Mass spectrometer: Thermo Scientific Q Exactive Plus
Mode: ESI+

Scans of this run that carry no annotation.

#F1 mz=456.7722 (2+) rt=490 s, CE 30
| m/z | rel. int. |
|---|---|
| 448.762 | 6 |
| 448.260 | 10 |
| 303.171 | 7 |
| 285.162 | 6 |
| 180.101 | 11 |
| 177.112 | 18 |
| 133.086 | 52 |
| 131.070 | 7 |
| 111.044 | 9 |
| 99.044 | 14 |
| 89.060 | 100 |
| 87.044 | 52 |
| 73.029 | 9 |
| 69.034 | 20 |

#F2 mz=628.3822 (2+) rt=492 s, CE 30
| m/z | rel. int. |
|---|---|
| 620.368 | 6 |
| 619.867 | 17 |
| 611.861 | 16 |
| 611.358 | 43 |
| 287.149 | 6 |
| 283.176 | 8 |
| 239.149 | 8 |
| 195.123 | 10 |
| 177.112 | 18 |
| 155.071 | 8 |
| 133.086 | 72 |
| 111.044 | 10 |
| 89.060 | 100 |
| 87.044 | 18 |

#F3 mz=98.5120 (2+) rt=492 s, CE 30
| m/z | rel. int. |
|---|---|
| 131.974 | 10 |
| 113.964 | 16 |
| 109.674 | 6 |
| 97.010 | 6 |
| 87.004 | 19 |
| 81.070 | 100 |
| 79.055 | 49 |
| 72.938 | 12 |
| 71.050 | 8 |
| 70.066 | 11 |
| 67.990 | 37 |
| 57.935 | 11 |
| 55.055 | 9 |
| 53.039 | 12 |

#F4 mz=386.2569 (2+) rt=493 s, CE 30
| m/z | rel. int. |
|---|---|
| 369.230 | 21 |
| 340.711 | 9 |
| 340.210 | 26 |
| 243.152 | 16 |
| 221.139 | 20 |
| 199.125 | 17 |
| 193.049 | 21 |
| 177.112 | 30 |
| 133.086 | 60 |
| 102.067 | 22 |
| 89.060 | 100 |
| 87.044 | 17 |
| 80.055 | 22 |
| 73.029 | 30 |

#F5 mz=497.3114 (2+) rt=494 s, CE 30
| m/z | rel. int. |
|---|---|
| 480.297 | 6 |
| 479.794 | 15 |
| 250.658 | 7 |
| 228.644 | 7 |
| 221.139 | 6 |
| 177.112 | 15 |
| 133.086 | 42 |
| 131.071 | 9 |
| 113.060 | 6 |
| 102.068 | 6 |
| 89.060 | 66 |
| 87.044 | 100 |
| 80.055 | 8 |
| 73.029 | 10 |

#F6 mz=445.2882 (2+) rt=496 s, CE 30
| m/z | rel. int. |
|---|---|
| 437.277 | 7 |
| 436.775 | 15 |
| 428.764 | 11 |
| 428.262 | 27 |
| 243.152 | 8 |
| 221.139 | 15 |
| 199.125 | 10 |
| 177.112 | 22 |
| 133.086 | 58 |
| 102.068 | 11 |
| 89.060 | 100 |
| 87.044 | 11 |
| 80.055 | 13 |
| 73.029 | 14 |

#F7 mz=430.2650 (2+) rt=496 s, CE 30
| m/z | rel. int. |
|---|---|
| 421.752 | 17 |
| 413.239 | 12 |
| 243.152 | 9 |
| 221.139 | 14 |
| 177.112 | 21 |
| 133.086 | 57 |
| 131.070 | 7 |
| 103.075 | 10 |
| 103.039 | 73 |
| 102.068 | 11 |
| 89.060 | 100 |
| 87.044 | 33 |
| 80.055 | 12 |
| 73.029 | 16 |

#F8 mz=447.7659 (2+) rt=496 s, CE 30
| m/z | rel. int. |
|---|---|
| 745.422 | 12 |
| 701.392 | 21 |
| 657.367 | 19 |
| 613.338 | 13 |
| 439.754 | 15 |
| 439.252 | 25 |
| 232.128 | 15 |
| 210.116 | 14 |
| 188.103 | 12 |
| 177.112 | 18 |
| 133.086 | 55 |
| 89.060 | 100 |
| 87.044 | 16 |
| 68.010 | 13 |

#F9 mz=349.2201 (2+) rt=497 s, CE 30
| m/z | rel. int. |
|---|---|
| 459.278 | 8 |
| 318.698 | 13 |
| 318.197 | 41 |
| 243.151 | 6 |
| 221.138 | 14 |
| 205.106 | 5 |
| 199.125 | 9 |
| 177.112 | 24 |
| 133.086 | 57 |
| 124.081 | 6 |
| 107.070 | 5 |
| 89.060 | 91 |
| 87.044 | 9 |
| 73.029 | 100 |

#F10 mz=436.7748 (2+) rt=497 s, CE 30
| m/z | rel. int. |
|---|---|
| 428.262 | 7 |
| 243.152 | 6 |
| 221.139 | 16 |
| 199.125 | 12 |
| 177.112 | 26 |
| 155.099 | 5 |
| 133.086 | 60 |
| 124.081 | 5 |
| 103.039 | 17 |
| 102.068 | 9 |
| 89.060 | 100 |
| 87.044 | 21 |
| 80.055 | 11 |
| 73.029 | 14 |

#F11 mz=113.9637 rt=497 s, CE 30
| m/z | rel. int. |
|---|---|
| 108.770 | 15 |
| 97.427 | 36 |
| 97.421 | 16 |
| 68.070 | 100 |
| 56.514 | 18 |
| 55.077 | 16 |

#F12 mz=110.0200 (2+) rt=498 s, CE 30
| m/z | rel. int. |
|---|---|
| 97.426 | 60 |
| 91.683 | 50 |
| 80.719 | 53 |
| 70.795 | 47 |
| 70.028 | 49 |
| 69.562 | 100 |
| 66.369 | 48 |
| 59.359 | 48 |

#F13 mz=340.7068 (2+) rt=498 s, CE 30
| m/z | rel. int. |
|---|---|
| 221.139 | 11 |
| 199.126 | 11 |
| 183.085 | 13 |
| 182.082 | 13 |
| 177.112 | 23 |
| 165.074 | 12 |
| 164.071 | 12 |
| 133.086 | 55 |
| 102.068 | 9 |
| 89.060 | 98 |
| 87.044 | 8 |
| 80.055 | 16 |
| 73.029 | 100 |
| 67.934 | 18 |

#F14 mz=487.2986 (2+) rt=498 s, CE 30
| m/z | rel. int. |
|---|---|
| 479.288 | 10 |
| 478.786 | 19 |
| 471.279 | 10 |
| 470.773 | 11 |
| 470.272 | 26 |
| 177.112 | 17 |
| 133.086 | 55 |
| 111.044 | 8 |
| 101.060 | 20 |
| 99.044 | 12 |
| 89.060 | 100 |
| 87.044 | 45 |
| 73.029 | 27 |
| 69.034 | 17 |

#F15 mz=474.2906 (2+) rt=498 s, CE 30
| m/z | rel. int. |
|---|---|
| 474.290 | 10 |
| 229.155 | 84 |
| 221.139 | 12 |
| 177.112 | 20 |
| 133.086 | 55 |
| 131.070 | 10 |
| 120.081 | 11 |
| 109.057 | 10 |
| 103.076 | 10 |
| 103.039 | 63 |
| 89.060 | 100 |
| 87.044 | 56 |
| 73.029 | 22 |
| 70.066 | 36 |

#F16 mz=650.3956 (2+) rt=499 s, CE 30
| m/z | rel. int. |
|---|---|
| 642.382 | 11 |
| 641.884 | 20 |
| 633.871 | 15 |
| 633.369 | 35 |
| 283.175 | 9 |
| 239.149 | 10 |
| 195.124 | 9 |
| 177.112 | 25 |
| 155.071 | 7 |
| 133.086 | 100 |
| 131.070 | 8 |
| 117.055 | 27 |
| 111.044 | 11 |
| 103.039 | 47 |

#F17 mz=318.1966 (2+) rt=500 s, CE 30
| m/z | rel. int. |
|---|---|
| 221.139 | 4 |
| 177.112 | 16 |
| 155.099 | 7 |
| 133.086 | 48 |
| 124.081 | 7 |
| 102.068 | 15 |
| 97.425 | 4 |
| 90.063 | 4 |
| 89.060 | 100 |
| 87.044 | 7 |
| 80.055 | 13 |
| 73.029 | 25 |
| 68.011 | 7 |
| 58.042 | 6 |

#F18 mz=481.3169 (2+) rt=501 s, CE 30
| m/z | rel. int. |
|---|---|
| 917.570 | 8 |
| 916.565 | 22 |
| 900.541 | 5 |
| 899.542 | 10 |
| 472.804 | 7 |
| 221.138 | 5 |
| 202.084 | 6 |
| 177.112 | 18 |
| 133.086 | 56 |
| 131.070 | 6 |
| 103.039 | 22 |
| 89.060 | 100 |
| 87.044 | 37 |
| 73.029 | 9 |

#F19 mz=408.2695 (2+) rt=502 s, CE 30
| m/z | rel. int. |
|---|---|
| 391.243 | 22 |
| 362.723 | 9 |
| 362.223 | 23 |
| 243.152 | 12 |
| 221.139 | 20 |
| 199.125 | 11 |
| 177.112 | 20 |
| 133.086 | 58 |
| 102.068 | 18 |
| 89.060 | 100 |
| 87.044 | 13 |
| 80.055 | 24 |
| 73.029 | 25 |
| 67.881 | 18 |

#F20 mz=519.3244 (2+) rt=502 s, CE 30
| m/z | rel. int. |
|---|---|
| 502.317 | 14 |
| 501.806 | 14 |
| 492.802 | 8 |
| 299.062 | 8 |
| 250.657 | 7 |
| 221.138 | 7 |
| 177.112 | 22 |
| 133.086 | 53 |
| 131.070 | 11 |
| 113.060 | 6 |
| 102.068 | 7 |
| 89.060 | 82 |
| 87.044 | 100 |
| 73.029 | 11 |

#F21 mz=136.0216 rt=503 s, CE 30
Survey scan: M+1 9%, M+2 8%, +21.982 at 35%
| m/z | rel. int. |
|---|---|
| 136.022 | 100 |
| 110.076 | 21 |
| 97.044 | 22 |
| 70.210 | 27 |
| 63.764 | 21 |
| 59.485 | 23 |

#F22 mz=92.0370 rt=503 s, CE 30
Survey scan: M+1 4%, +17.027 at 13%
| m/z | rel. int. |
|---|---|
| 89.002 | 100 |
| 80.996 | 30 |
| 52.019 | 65 |

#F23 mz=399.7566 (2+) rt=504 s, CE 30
| m/z | rel. int. |
|---|---|
| 383.264 | 31 |
| 221.139 | 14 |
| 199.125 | 15 |
| 177.112 | 24 |
| 133.086 | 58 |
| 129.055 | 13 |
| 117.091 | 32 |
| 97.423 | 12 |
| 89.060 | 100 |
| 87.044 | 24 |
| 80.055 | 20 |
| 73.029 | 25 |
| 67.969 | 22 |
| 59.050 | 85 |

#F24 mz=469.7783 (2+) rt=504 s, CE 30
| m/z | rel. int. |
|---|---|
| 789.443 | 12 |
| 745.421 | 14 |
| 701.392 | 18 |
| 657.368 | 16 |
| 613.338 | 10 |
| 461.265 | 21 |
| 254.142 | 12 |
| 232.129 | 13 |
| 210.117 | 11 |
| 188.103 | 14 |
| 177.112 | 20 |
| 133.086 | 53 |
| 89.060 | 100 |
| 87.044 | 14 |

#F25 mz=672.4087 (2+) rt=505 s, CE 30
| m/z | rel. int. |
|---|---|
| 664.400 | 16 |
| 663.897 | 28 |
| 655.885 | 24 |
| 655.383 | 49 |
| 371.228 | 6 |
| 327.203 | 9 |
| 287.149 | 7 |
| 283.176 | 10 |
| 239.150 | 12 |
| 195.123 | 6 |
| 177.112 | 29 |
| 133.086 | 100 |
| 111.044 | 12 |
| 95.049 | 9 |

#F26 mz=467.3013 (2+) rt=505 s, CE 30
| m/z | rel. int. |
|---|---|
| 459.289 | 8 |
| 458.788 | 17 |
| 450.777 | 10 |
| 450.275 | 19 |
| 243.152 | 8 |
| 221.139 | 15 |
| 199.125 | 8 |
| 177.112 | 21 |
| 133.086 | 61 |
| 102.068 | 10 |
| 89.060 | 100 |
| 87.044 | 14 |
| 80.055 | 13 |
| 73.029 | 15 |

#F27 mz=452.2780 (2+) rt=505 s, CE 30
| m/z | rel. int. |
|---|---|
| 443.764 | 21 |
| 435.252 | 14 |
| 221.139 | 14 |
| 177.112 | 19 |
| 147.065 | 9 |
| 133.086 | 58 |
| 131.070 | 9 |
| 103.075 | 9 |
| 103.039 | 74 |
| 102.067 | 10 |
| 89.060 | 100 |
| 87.044 | 33 |
| 80.055 | 9 |
| 73.029 | 12 |

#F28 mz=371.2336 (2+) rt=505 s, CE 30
| m/z | rel. int. |
|---|---|
| 355.069 | 12 |
| 340.710 | 15 |
| 340.209 | 38 |
| 285.009 | 12 |
| 177.112 | 19 |
| 147.065 | 16 |
| 133.086 | 54 |
| 129.055 | 14 |
| 101.060 | 23 |
| 91.057 | 20 |
| 89.060 | 97 |
| 87.044 | 12 |
| 73.029 | 100 |
| 68.010 | 12 |

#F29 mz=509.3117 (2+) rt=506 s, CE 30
| m/z | rel. int. |
|---|---|
| 501.302 | 10 |
| 500.799 | 13 |
| 492.787 | 12 |
| 492.286 | 21 |
| 177.112 | 14 |
| 155.070 | 6 |
| 133.086 | 60 |
| 131.070 | 8 |
| 111.044 | 10 |
| 103.039 | 9 |
| 99.044 | 14 |
| 89.060 | 100 |
| 87.044 | 41 |
| 73.029 | 7 |

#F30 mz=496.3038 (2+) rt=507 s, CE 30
| m/z | rel. int. |
|---|---|
| 487.792 | 9 |
| 478.785 | 11 |
| 221.138 | 13 |
| 177.112 | 21 |
| 147.065 | 11 |
| 133.086 | 53 |
| 131.071 | 10 |
| 103.039 | 61 |
| 102.068 | 10 |
| 97.426 | 9 |
| 89.060 | 100 |
| 87.044 | 54 |
| 80.055 | 9 |
| 73.029 | 13 |

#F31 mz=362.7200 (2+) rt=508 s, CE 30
| m/z | rel. int. |
|---|---|
| 459.280 | 4 |
| 340.713 | 7 |
| 340.210 | 16 |
| 221.138 | 11 |
| 199.125 | 13 |
| 177.112 | 25 |
| 155.099 | 9 |
| 133.086 | 49 |
| 102.068 | 10 |
| 90.063 | 4 |
| 89.060 | 96 |
| 87.044 | 9 |
| 80.055 | 8 |
| 73.029 | 100 |

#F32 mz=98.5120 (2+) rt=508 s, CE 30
| m/z | rel. int. |
|---|---|
| 131.974 | 12 |
| 113.964 | 18 |
| 88.120 | 5 |
| 87.004 | 23 |
| 81.070 | 100 |
| 79.055 | 55 |
| 72.938 | 13 |
| 70.066 | 10 |
| 67.949 | 22 |
| 67.945 | 15 |
| 65.039 | 6 |
| 57.936 | 8 |
| 55.055 | 11 |
| 53.039 | 11 |

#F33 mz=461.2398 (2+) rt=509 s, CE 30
| m/z | rel. int. |
|---|---|
| 461.240 | 3 |
| 305.186 | 26 |
| 181.105 | 5 |
| 180.102 | 100 |
| 157.061 | 12 |
| 126.092 | 3 |

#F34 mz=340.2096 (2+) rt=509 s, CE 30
| m/z | rel. int. |
|---|---|
| 221.138 | 5 |
| 199.125 | 5 |
| 177.112 | 23 |
| 155.099 | 7 |
| 133.086 | 51 |
| 131.070 | 4 |
| 124.081 | 6 |
| 102.067 | 10 |
| 89.060 | 100 |
| 87.044 | 7 |
| 80.055 | 13 |
| 73.029 | 24 |
| 59.050 | 7 |
| 58.042 | 8 |

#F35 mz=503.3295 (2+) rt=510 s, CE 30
| m/z | rel. int. |
|---|---|
| 961.599 | 9 |
| 960.595 | 20 |
| 943.559 | 8 |
| 495.315 | 5 |
| 494.816 | 8 |
| 221.139 | 8 |
| 177.112 | 18 |
| 133.086 | 54 |
| 131.070 | 7 |
| 103.039 | 15 |
| 90.063 | 5 |
| 89.060 | 100 |
| 87.044 | 32 |
| 73.029 | 10 |

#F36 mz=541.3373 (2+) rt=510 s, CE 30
| m/z | rel. int. |
|---|---|
| 524.322 | 6 |
| 523.817 | 13 |
| 272.670 | 6 |
| 250.656 | 8 |
| 228.644 | 8 |
| 221.138 | 8 |
| 177.112 | 14 |
| 133.086 | 48 |
| 131.070 | 10 |
| 113.060 | 7 |
| 102.068 | 6 |
| 89.060 | 74 |
| 87.044 | 100 |
| 80.055 | 8 |

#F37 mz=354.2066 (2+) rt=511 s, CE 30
| m/z | rel. int. |
|---|---|
| 221.138 | 8 |
| 199.125 | 8 |
| 177.112 | 26 |
| 155.099 | 11 |
| 146.094 | 10 |
| 133.086 | 57 |
| 124.081 | 11 |
| 102.068 | 22 |
| 89.060 | 100 |
| 87.044 | 11 |
| 80.055 | 20 |
| 73.029 | 69 |
| 67.934 | 16 |
| 58.042 | 12 |

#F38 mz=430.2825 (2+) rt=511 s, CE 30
| m/z | rel. int. |
|---|---|
| 413.258 | 15 |
| 384.235 | 13 |
| 243.152 | 17 |
| 221.138 | 31 |
| 207.639 | 10 |
| 199.125 | 18 |
| 193.049 | 25 |
| 177.112 | 31 |
| 133.086 | 61 |
| 102.068 | 22 |
| 89.060 | 100 |
| 87.044 | 16 |
| 80.055 | 23 |
| 73.029 | 21 |

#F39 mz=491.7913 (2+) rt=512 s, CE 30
| m/z | rel. int. |
|---|---|
| 789.448 | 17 |
| 745.417 | 22 |
| 701.396 | 18 |
| 657.367 | 13 |
| 483.782 | 12 |
| 483.278 | 21 |
| 254.143 | 13 |
| 232.129 | 11 |
| 210.117 | 10 |
| 177.112 | 20 |
| 133.086 | 56 |
| 90.063 | 10 |
| 89.060 | 100 |
| 87.044 | 16 |

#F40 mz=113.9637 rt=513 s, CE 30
| m/z | rel. int. |
|---|---|
| 97.428 | 100 |
| 97.421 | 86 |

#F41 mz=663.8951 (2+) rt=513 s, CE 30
| m/z | rel. int. |
|---|---|
| 655.883 | 9 |
| 655.383 | 22 |
| 283.175 | 11 |
| 239.150 | 9 |
| 195.123 | 8 |
| 177.112 | 28 |
| 155.071 | 8 |
| 137.060 | 10 |
| 133.086 | 100 |
| 113.060 | 9 |
| 111.044 | 13 |
| 99.044 | 11 |
| 97.425 | 9 |
| 95.049 | 10 |

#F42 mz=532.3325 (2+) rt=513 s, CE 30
| m/z | rel. int. |
|---|---|
| 523.313 | 10 |
| 515.305 | 16 |
| 514.802 | 8 |
| 487.275 | 6 |
| 205.107 | 9 |
| 177.112 | 24 |
| 134.089 | 6 |
| 133.086 | 75 |
| 131.070 | 12 |
| 103.039 | 18 |
| 101.060 | 33 |
| 97.425 | 10 |
| 89.060 | 100 |
| 87.044 | 73 |

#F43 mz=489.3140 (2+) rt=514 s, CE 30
| m/z | rel. int. |
|---|---|
| 481.303 | 11 |
| 480.801 | 20 |
| 472.789 | 9 |
| 472.288 | 16 |
| 243.152 | 8 |
| 221.139 | 15 |
| 199.125 | 8 |
| 177.112 | 23 |
| 133.086 | 61 |
| 102.067 | 9 |
| 89.060 | 100 |
| 87.044 | 16 |
| 80.055 | 11 |
| 73.029 | 14 |

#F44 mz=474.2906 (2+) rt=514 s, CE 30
| m/z | rel. int. |
|---|---|
| 466.279 | 9 |
| 465.777 | 18 |
| 457.264 | 8 |
| 221.139 | 11 |
| 177.112 | 22 |
| 133.086 | 55 |
| 131.070 | 9 |
| 103.075 | 8 |
| 103.039 | 70 |
| 102.068 | 10 |
| 89.060 | 100 |
| 87.044 | 34 |
| 80.055 | 11 |
| 73.029 | 13 |

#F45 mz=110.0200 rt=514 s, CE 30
| m/z | rel. int. |
|---|---|
| 97.424 | 75 |
| 91.170 | 47 |
| 80.798 | 40 |
| 69.566 | 53 |
| 69.562 | 100 |
| 63.021 | 38 |

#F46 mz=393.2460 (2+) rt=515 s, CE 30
| m/z | rel. int. |
|---|---|
| 370.735 | 6 |
| 362.725 | 14 |
| 362.222 | 47 |
| 221.138 | 11 |
| 199.125 | 9 |
| 177.112 | 16 |
| 133.086 | 51 |
| 102.067 | 10 |
| 97.425 | 8 |
| 89.060 | 94 |
| 87.044 | 12 |
| 80.055 | 11 |
| 73.029 | 100 |
| 67.881 | 9 |

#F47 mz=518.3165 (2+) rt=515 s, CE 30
| m/z | rel. int. |
|---|---|
| 509.804 | 9 |
| 501.295 | 10 |
| 500.799 | 14 |
| 492.286 | 6 |
| 251.665 | 8 |
| 221.138 | 7 |
| 177.112 | 20 |
| 147.065 | 10 |
| 133.086 | 51 |
| 131.070 | 12 |
| 103.039 | 54 |
| 89.060 | 100 |
| 87.044 | 45 |
| 73.029 | 12 |

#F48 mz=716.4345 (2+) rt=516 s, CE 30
| m/z | rel. int. |
|---|---|
| 708.425 | 19 |
| 707.923 | 31 |
| 699.912 | 22 |
| 699.409 | 30 |
| 371.228 | 7 |
| 327.203 | 9 |
| 283.175 | 11 |
| 239.149 | 11 |
| 177.112 | 35 |
| 155.070 | 8 |
| 137.059 | 7 |
| 133.086 | 100 |
| 113.060 | 7 |
| 111.044 | 13 |

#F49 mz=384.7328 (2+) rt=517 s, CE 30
| m/z | rel. int. |
|---|---|
| 362.223 | 12 |
| 243.152 | 6 |
| 221.139 | 13 |
| 199.125 | 10 |
| 177.112 | 22 |
| 155.099 | 7 |
| 133.086 | 48 |
| 102.068 | 9 |
| 101.060 | 7 |
| 89.060 | 91 |
| 87.044 | 10 |
| 80.055 | 10 |
| 73.029 | 100 |
| 67.908 | 9 |

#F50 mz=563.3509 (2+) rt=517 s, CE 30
| m/z | rel. int. |
|---|---|
| 563.354 | 13 |
| 545.833 | 13 |
| 536.828 | 8 |
| 250.657 | 7 |
| 228.644 | 6 |
| 221.139 | 7 |
| 177.112 | 16 |
| 133.086 | 47 |
| 131.070 | 13 |
| 117.091 | 6 |
| 113.060 | 6 |
| 89.060 | 78 |
| 87.044 | 100 |
| 80.055 | 7 |

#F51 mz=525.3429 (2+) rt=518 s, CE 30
| m/z | rel. int. |
|---|---|
| 1005.624 | 11 |
| 1004.621 | 21 |
| 987.591 | 7 |
| 525.347 | 6 |
| 517.331 | 6 |
| 516.830 | 16 |
| 221.139 | 8 |
| 177.112 | 20 |
| 133.086 | 56 |
| 131.070 | 6 |
| 103.039 | 8 |
| 89.060 | 100 |
| 87.044 | 27 |
| 73.029 | 7 |

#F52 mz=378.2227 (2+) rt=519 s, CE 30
| m/z | rel. int. |
|---|---|
| 666.395 | 5 |
| 347.199 | 22 |
| 177.113 | 12 |
| 147.065 | 4 |
| 133.086 | 27 |
| 131.070 | 6 |
| 117.055 | 10 |
| 103.075 | 5 |
| 103.039 | 23 |
| 89.060 | 51 |
| 87.044 | 19 |
| 73.029 | 100 |
| 68.850 | 7 |
| 59.050 | 12 |

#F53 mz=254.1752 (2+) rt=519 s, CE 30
| m/z | rel. int. |
|---|---|
| 356.278 | 5 |
| 355.273 | 20 |
| 222.669 | 9 |
| 222.167 | 35 |
| 213.662 | 6 |
| 213.162 | 40 |
| 208.171 | 19 |
| 199.666 | 29 |
| 199.164 | 100 |
| 185.669 | 9 |
| 185.167 | 35 |
| 97.425 | 13 |
| 84.081 | 6 |
| 67.974 | 23 |

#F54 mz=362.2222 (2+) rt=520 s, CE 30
| m/z | rel. int. |
|---|---|
| 221.138 | 9 |
| 199.125 | 8 |
| 177.112 | 27 |
| 164.105 | 4 |
| 155.099 | 11 |
| 133.086 | 60 |
| 124.081 | 7 |
| 102.068 | 14 |
| 97.426 | 4 |
| 89.060 | 100 |
| 87.044 | 12 |
| 80.055 | 24 |
| 73.029 | 26 |
| 58.042 | 7 |

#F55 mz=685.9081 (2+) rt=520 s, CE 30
| m/z | rel. int. |
|---|---|
| 685.910 | 8 |
| 677.396 | 22 |
| 327.202 | 10 |
| 283.176 | 14 |
| 239.149 | 9 |
| 195.123 | 8 |
| 177.112 | 35 |
| 155.070 | 8 |
| 133.086 | 100 |
| 131.070 | 9 |
| 113.060 | 10 |
| 111.044 | 14 |
| 99.044 | 10 |
| 95.049 | 9 |

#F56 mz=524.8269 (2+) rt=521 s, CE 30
| m/z | rel. int. |
|---|---|
| 243.152 | 5 |
| 229.652 | 5 |
| 221.139 | 15 |
| 199.125 | 9 |
| 177.112 | 25 |
| 155.099 | 5 |
| 133.086 | 69 |
| 131.070 | 6 |
| 103.039 | 9 |
| 102.068 | 8 |
| 89.060 | 100 |
| 87.044 | 24 |
| 80.055 | 9 |
| 73.029 | 13 |

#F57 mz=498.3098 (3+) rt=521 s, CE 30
| m/z | rel. int. |
|---|---|
| 486.959 | 10 |
| 481.617 | 27 |
| 481.284 | 28 |
| 459.280 | 11 |
| 371.227 | 10 |
| 327.203 | 9 |
| 283.175 | 11 |
| 239.150 | 15 |
| 195.122 | 13 |
| 177.112 | 33 |
| 133.086 | 100 |
| 131.070 | 8 |
| 113.060 | 9 |
| 111.044 | 9 |

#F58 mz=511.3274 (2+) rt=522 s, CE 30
| m/z | rel. int. |
|---|---|
| 503.316 | 11 |
| 502.814 | 20 |
| 494.301 | 12 |
| 243.152 | 7 |
| 229.652 | 7 |
| 221.139 | 16 |
| 199.125 | 7 |
| 177.112 | 24 |
| 133.086 | 65 |
| 102.068 | 9 |
| 89.060 | 100 |
| 87.044 | 19 |
| 80.055 | 10 |
| 73.029 | 13 |

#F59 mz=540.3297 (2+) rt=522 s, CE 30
| m/z | rel. int. |
|---|---|
| 540.329 | 9 |
| 531.818 | 10 |
| 523.311 | 9 |
| 522.813 | 16 |
| 251.665 | 9 |
| 229.652 | 11 |
| 221.139 | 11 |
| 177.112 | 21 |
| 147.065 | 12 |
| 133.086 | 61 |
| 131.070 | 10 |
| 103.039 | 68 |
| 89.060 | 100 |
| 87.044 | 54 |

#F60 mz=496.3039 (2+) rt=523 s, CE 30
| m/z | rel. int. |
|---|---|
| 488.296 | 8 |
| 487.791 | 14 |
| 229.652 | 7 |
| 221.139 | 9 |
| 177.112 | 20 |
| 147.066 | 7 |
| 133.086 | 59 |
| 131.071 | 7 |
| 103.075 | 6 |
| 103.039 | 70 |
| 89.060 | 100 |
| 87.044 | 33 |
| 80.055 | 8 |
| 73.029 | 10 |

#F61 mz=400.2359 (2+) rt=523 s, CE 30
| m/z | rel. int. |
|---|---|
| 383.219 | 12 |
| 382.717 | 28 |
| 360.206 | 17 |
| 177.113 | 12 |
| 147.065 | 10 |
| 133.086 | 35 |
| 131.070 | 8 |
| 103.075 | 22 |
| 103.039 | 36 |
| 89.060 | 65 |
| 87.044 | 52 |
| 73.029 | 100 |
| 67.907 | 11 |
| 59.050 | 29 |

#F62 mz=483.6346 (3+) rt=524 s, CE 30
| m/z | rel. int. |
|---|---|
| 611.353 | 7 |
| 472.621 | 9 |
| 472.284 | 12 |
| 466.943 | 22 |
| 466.608 | 39 |
| 415.254 | 7 |
| 283.176 | 10 |
| 239.149 | 12 |
| 199.096 | 7 |
| 195.123 | 12 |
| 177.112 | 26 |
| 133.086 | 100 |
| 113.060 | 9 |
| 111.044 | 12 |

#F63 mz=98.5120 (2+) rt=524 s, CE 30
| m/z | rel. int. |
|---|---|
| 131.974 | 14 |
| 116.995 | 12 |
| 113.964 | 18 |
| 97.009 | 9 |
| 88.005 | 11 |
| 87.004 | 19 |
| 81.070 | 100 |
| 79.055 | 51 |
| 72.938 | 12 |
| 71.050 | 11 |
| 70.066 | 13 |
| 68.106 | 26 |
| 68.102 | 14 |
| 55.055 | 11 |

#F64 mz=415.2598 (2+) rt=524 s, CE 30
| m/z | rel. int. |
|---|---|
| 392.750 | 9 |
| 384.739 | 9 |
| 384.236 | 34 |
| 243.152 | 9 |
| 221.139 | 14 |
| 199.126 | 7 |
| 177.112 | 17 |
| 133.086 | 49 |
| 102.068 | 10 |
| 89.060 | 94 |
| 87.044 | 12 |
| 80.055 | 12 |
| 73.029 | 100 |
| 67.873 | 10 |

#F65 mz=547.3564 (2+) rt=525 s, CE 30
| m/z | rel. int. |
|---|---|
| 1049.648 | 7 |
| 1048.649 | 16 |
| 1031.624 | 7 |
| 547.360 | 14 |
| 539.344 | 5 |
| 538.842 | 10 |
| 516.313 | 4 |
| 221.138 | 5 |
| 177.112 | 19 |
| 133.086 | 54 |
| 131.070 | 7 |
| 103.039 | 8 |
| 89.060 | 100 |
| 87.044 | 26 |

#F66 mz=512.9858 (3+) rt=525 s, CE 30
| m/z | rel. int. |
|---|---|
| 501.969 | 9 |
| 501.634 | 9 |
| 496.627 | 12 |
| 496.294 | 26 |
| 495.959 | 26 |
| 415.254 | 9 |
| 283.175 | 13 |
| 239.149 | 14 |
| 195.123 | 11 |
| 177.112 | 35 |
| 155.071 | 9 |
| 133.086 | 100 |
| 131.071 | 7 |
| 111.044 | 10 |

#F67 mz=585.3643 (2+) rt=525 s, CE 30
| m/z | rel. int. |
|---|---|
| 585.362 | 18 |
| 568.350 | 7 |
| 567.846 | 15 |
| 250.657 | 7 |
| 228.645 | 8 |
| 221.139 | 6 |
| 177.112 | 15 |
| 133.086 | 48 |
| 131.070 | 11 |
| 113.060 | 7 |
| 102.068 | 6 |
| 97.424 | 8 |
| 89.060 | 70 |
| 87.044 | 100 |

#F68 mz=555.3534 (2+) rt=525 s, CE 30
| m/z | rel. int. |
|---|---|
| 546.839 | 8 |
| 525.329 | 11 |
| 524.827 | 17 |
| 516.314 | 10 |
| 251.664 | 7 |
| 243.152 | 7 |
| 229.652 | 7 |
| 221.139 | 13 |
| 177.112 | 23 |
| 133.086 | 65 |
| 102.067 | 9 |
| 89.060 | 100 |
| 87.044 | 21 |
| 80.055 | 8 |

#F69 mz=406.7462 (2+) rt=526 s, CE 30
| m/z | rel. int. |
|---|---|
| 384.236 | 11 |
| 243.152 | 5 |
| 221.139 | 17 |
| 199.125 | 12 |
| 177.112 | 24 |
| 155.099 | 8 |
| 133.086 | 50 |
| 124.081 | 5 |
| 102.067 | 8 |
| 89.060 | 92 |
| 87.044 | 10 |
| 80.055 | 10 |
| 73.065 | 5 |
| 73.029 | 100 |

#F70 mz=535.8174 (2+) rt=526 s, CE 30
| m/z | rel. int. |
|---|---|
| 877.497 | 13 |
| 833.469 | 12 |
| 789.448 | 16 |
| 745.421 | 10 |
| 527.304 | 19 |
| 526.831 | 9 |
| 232.129 | 10 |
| 210.116 | 8 |
| 188.103 | 11 |
| 177.112 | 21 |
| 133.086 | 56 |
| 90.063 | 9 |
| 89.060 | 100 |
| 87.044 | 16 |

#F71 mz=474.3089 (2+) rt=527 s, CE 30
| m/z | rel. int. |
|---|---|
| 243.152 | 12 |
| 237.076 | 66 |
| 229.652 | 13 |
| 221.139 | 23 |
| 199.125 | 14 |
| 193.050 | 34 |
| 177.112 | 25 |
| 133.086 | 61 |
| 124.081 | 11 |
| 102.068 | 18 |
| 89.060 | 100 |
| 87.044 | 22 |
| 80.055 | 17 |
| 73.029 | 21 |

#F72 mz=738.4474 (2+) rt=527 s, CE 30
| m/z | rel. int. |
|---|---|
| 738.449 | 27 |
| 730.437 | 16 |
| 729.936 | 36 |
| 721.925 | 17 |
| 721.421 | 46 |
| 327.202 | 7 |
| 283.177 | 7 |
| 239.149 | 8 |
| 177.112 | 28 |
| 155.070 | 7 |
| 133.086 | 100 |
| 131.070 | 10 |
| 113.060 | 6 |
| 111.044 | 11 |

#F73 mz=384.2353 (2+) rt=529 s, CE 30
| m/z | rel. int. |
|---|---|
| 221.139 | 9 |
| 199.125 | 9 |
| 177.112 | 24 |
| 164.105 | 4 |
| 155.099 | 8 |
| 133.086 | 51 |
| 124.081 | 7 |
| 102.068 | 15 |
| 89.060 | 100 |
| 87.044 | 9 |
| 80.055 | 19 |
| 73.029 | 28 |
| 58.042 | 6 |

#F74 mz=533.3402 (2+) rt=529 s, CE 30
| m/z | rel. int. |
|---|---|
| 525.329 | 10 |
| 524.828 | 23 |
| 516.314 | 9 |
| 251.665 | 7 |
| 243.151 | 6 |
| 229.652 | 8 |
| 221.138 | 14 |
| 177.112 | 26 |
| 133.086 | 65 |
| 103.039 | 7 |
| 102.068 | 9 |
| 89.060 | 100 |
| 87.044 | 20 |
| 80.055 | 9 |

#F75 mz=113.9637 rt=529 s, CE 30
| m/z | rel. int. |
|---|---|
| 97.426 | 47 |
| 79.406 | 10 |
| 67.886 | 100 |

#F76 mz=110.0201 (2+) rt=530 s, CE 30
| m/z | rel. int. |
|---|---|
| 170.587 | 49 |
| 97.423 | 60 |
| 84.857 | 44 |
| 71.383 | 43 |
| 69.566 | 90 |
| 69.562 | 100 |
| 55.899 | 47 |
| 53.392 | 41 |

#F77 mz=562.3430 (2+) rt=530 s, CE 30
| m/z | rel. int. |
|---|---|
| 562.337 | 21 |
| 553.829 | 12 |
| 545.326 | 13 |
| 544.826 | 22 |
| 251.665 | 10 |
| 229.652 | 12 |
| 221.139 | 11 |
| 177.112 | 24 |
| 147.065 | 14 |
| 133.086 | 67 |
| 131.070 | 12 |
| 103.039 | 70 |
| 89.060 | 100 |
| 87.044 | 51 |

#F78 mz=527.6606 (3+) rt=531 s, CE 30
| m/z | rel. int. |
|---|---|
| 516.645 | 13 |
| 516.310 | 13 |
| 511.302 | 9 |
| 510.969 | 25 |
| 510.635 | 33 |
| 371.229 | 8 |
| 327.202 | 8 |
| 283.175 | 12 |
| 239.149 | 10 |
| 195.123 | 11 |
| 177.112 | 34 |
| 155.071 | 8 |
| 133.086 | 100 |
| 111.044 | 8 |

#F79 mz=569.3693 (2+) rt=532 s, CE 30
| m/z | rel. int. |
|---|---|
| 1093.681 | 8 |
| 1092.672 | 17 |
| 1075.643 | 4 |
| 569.372 | 16 |
| 561.358 | 8 |
| 560.857 | 16 |
| 221.138 | 9 |
| 177.112 | 22 |
| 133.086 | 61 |
| 131.070 | 6 |
| 103.039 | 8 |
| 97.425 | 7 |
| 89.060 | 100 |
| 87.044 | 27 |

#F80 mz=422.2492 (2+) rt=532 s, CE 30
| m/z | rel. int. |
|---|---|
| 405.232 | 12 |
| 404.731 | 27 |
| 391.226 | 6 |
| 382.221 | 11 |
| 221.138 | 9 |
| 177.112 | 12 |
| 133.086 | 35 |
| 131.070 | 10 |
| 103.075 | 17 |
| 103.039 | 40 |
| 89.060 | 66 |
| 87.044 | 44 |
| 73.029 | 100 |
| 59.050 | 18 |

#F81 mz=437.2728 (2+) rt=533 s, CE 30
| m/z | rel. int. |
|---|---|
| 415.262 | 10 |
| 414.762 | 15 |
| 406.751 | 16 |
| 406.249 | 31 |
| 243.152 | 10 |
| 221.139 | 15 |
| 199.125 | 8 |
| 177.112 | 20 |
| 133.086 | 61 |
| 102.068 | 8 |
| 89.060 | 90 |
| 87.044 | 13 |
| 73.029 | 100 |
| 67.835 | 9 |

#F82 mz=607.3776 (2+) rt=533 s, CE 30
| m/z | rel. int. |
|---|---|
| 589.861 | 13 |
| 580.855 | 12 |
| 359.161 | 12 |
| 272.670 | 7 |
| 251.665 | 7 |
| 229.652 | 8 |
| 228.644 | 10 |
| 177.112 | 22 |
| 133.086 | 56 |
| 131.071 | 11 |
| 113.060 | 7 |
| 97.424 | 9 |
| 89.060 | 69 |
| 87.044 | 100 |

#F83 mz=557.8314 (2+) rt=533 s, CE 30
| m/z | rel. int. |
|---|---|
| 921.515 | 10 |
| 833.476 | 11 |
| 789.445 | 10 |
| 745.419 | 9 |
| 557.832 | 15 |
| 549.319 | 19 |
| 548.844 | 12 |
| 254.142 | 9 |
| 177.112 | 21 |
| 133.086 | 64 |
| 99.560 | 10 |
| 97.425 | 9 |
| 89.060 | 100 |
| 87.044 | 15 |

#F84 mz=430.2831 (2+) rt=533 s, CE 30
| m/z | rel. int. |
|---|---|
| 787.645 | 9 |
| 771.494 | 13 |
| 735.602 | 11 |
| 421.769 | 16 |
| 407.092 | 12 |
| 258.673 | 9 |
| 177.112 | 20 |
| 147.102 | 13 |
| 133.086 | 66 |
| 103.075 | 57 |
| 97.427 | 31 |
| 89.060 | 100 |
| 87.044 | 31 |
| 73.029 | 51 |

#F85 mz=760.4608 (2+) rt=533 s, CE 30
| m/z | rel. int. |
|---|---|
| 760.462 | 9 |
| 752.949 | 9 |
| 752.450 | 32 |
| 751.948 | 51 |
| 743.936 | 25 |
| 743.435 | 41 |
| 327.202 | 9 |
| 283.176 | 13 |
| 239.148 | 8 |
| 177.112 | 32 |
| 155.070 | 8 |
| 133.086 | 100 |
| 131.070 | 8 |
| 111.044 | 10 |

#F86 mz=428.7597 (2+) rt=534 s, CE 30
| m/z | rel. int. |
|---|---|
| 406.248 | 6 |
| 243.151 | 5 |
| 221.138 | 16 |
| 199.125 | 9 |
| 177.112 | 21 |
| 133.086 | 48 |
| 131.070 | 5 |
| 117.055 | 5 |
| 102.068 | 5 |
| 101.060 | 7 |
| 89.060 | 87 |
| 87.044 | 12 |
| 80.055 | 12 |
| 73.029 | 100 |

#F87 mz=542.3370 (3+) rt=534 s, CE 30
| m/z | rel. int. |
|---|---|
| 531.319 | 7 |
| 530.984 | 13 |
| 525.979 | 8 |
| 525.644 | 13 |
| 525.310 | 22 |
| 371.228 | 10 |
| 327.200 | 10 |
| 283.175 | 13 |
| 239.149 | 8 |
| 221.139 | 7 |
| 195.123 | 7 |
| 177.112 | 33 |
| 134.089 | 8 |
| 133.086 | 100 |

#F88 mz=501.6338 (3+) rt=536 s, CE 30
| m/z | rel. int. |
|---|---|
| 415.251 | 7 |
| 371.229 | 9 |
| 347.123 | 11 |
| 345.146 | 7 |
| 327.201 | 9 |
| 303.170 | 6 |
| 239.149 | 8 |
| 221.138 | 8 |
| 195.122 | 9 |
| 180.102 | 11 |
| 177.112 | 32 |
| 133.086 | 100 |
| 131.070 | 7 |
| 113.060 | 7 |

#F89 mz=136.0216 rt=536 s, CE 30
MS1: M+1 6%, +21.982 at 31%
| m/z | rel. int. |
|---|---|
| 136.022 | 31 |
| 126.537 | 11 |
| 97.427 | 31 |
| 74.953 | 9 |
| 68.546 | 11 |
| 67.824 | 100 |
| 65.572 | 9 |
| 50.331 | 10 |

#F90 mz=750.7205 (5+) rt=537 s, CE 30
| m/z | rel. int. |
|---|---|
| 1141.801 | 20 |
| 1141.136 | 23 |
| 910.632 | 22 |
| 910.386 | 47 |
| 910.136 | 81 |
| 909.885 | 100 |
| 909.636 | 78 |
| 909.384 | 39 |
| 905.879 | 21 |
| 905.630 | 34 |
| 905.381 | 28 |
| 905.133 | 26 |
| 885.122 | 25 |
| 881.367 | 21 |

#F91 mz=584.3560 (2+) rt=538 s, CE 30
| m/z | rel. int. |
|---|---|
| 584.358 | 24 |
| 575.843 | 9 |
| 567.338 | 10 |
| 566.839 | 16 |
| 251.665 | 8 |
| 229.652 | 8 |
| 221.139 | 11 |
| 177.112 | 20 |
| 147.065 | 12 |
| 133.086 | 67 |
| 131.070 | 11 |
| 103.039 | 64 |
| 89.060 | 100 |
| 87.044 | 51 |
